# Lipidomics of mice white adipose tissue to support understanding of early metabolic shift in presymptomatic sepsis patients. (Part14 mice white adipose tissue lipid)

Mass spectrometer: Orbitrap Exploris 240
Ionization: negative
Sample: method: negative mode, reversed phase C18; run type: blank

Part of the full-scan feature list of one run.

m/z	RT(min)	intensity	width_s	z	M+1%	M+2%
724.683	15.47	4.0e4	6	-	-	-
894.511	15.47	2.4e4	9	-	-	-
758.679	15.49	3.7e4	13	-	-	-
591.837	15.49	3.1e4	18	-	-	-
836.699	15.49	2.8e4	6	-	-	-
877.662	15.49	2.6e4	11	-	-	-
636.824	15.50	2.7e4	14	-	-	-
295.955	15.50	2.4e4	25	-	-	-
356.910	15.51	2.4e4	37	-	-	-
886.481	15.52	2.8e4	17	-	-	-
848.811	15.54	2.5e4	5	-	-	-
438.874	15.54	2.3e4	24	-	-	-
594.842	15.55	2.8e4	34	-	-	-
363.941	15.55	2.3e4	5	-	-	-
556.874	15.57	2.9e4	14	-	-	-
384.862	15.57	2.5e4	19	-	-	-
498.915	15.59	4.6e4	8	-	-	-
236.929	15.60	3.2e4	19	-	-	-
445.085	15.61	2.6e4	38	-	-	-
466.161	15.61	2.4e4	17	-	-	-
458.129	15.62	2.7e4	29	-	-	-
792.790	15.62	2.6e4	9	-	-	-
656.159	15.62	2.5e4	8	-	-	-
760.776	15.62	2.4e4	17	-	-	-
727.811	15.62	2.4e4	9	-	-	-
506.132	15.65	2.7e4	7	-	-	-
342.824	15.65	2.5e4	125	-	-	-
783.727	15.66	2.8e4	12	-	-	-
591.837	15.66	2.7e4	14	-	-	-
585.822	15.67	2.8e4	9	-	-	-
884.483	15.69	3.8e4	10	-	-	-
772.695	15.69	2.8e4	6	-	-	-
324.869	15.69	2.5e4	3	-	-	-
290.934	15.69	2.4e4	17	-	-	-
217.850	15.69	2.3e4	24	-	-	-
782.724	15.70	3.2e4	12	-	-	-
228.963	15.70	3.1e4	60	-	-	-
588.826	15.70	2.6e4	46	-	-	-
683.171	15.70	2.5e4	10	-	-	-
410.161	15.70	2.4e4	18	-	-	-
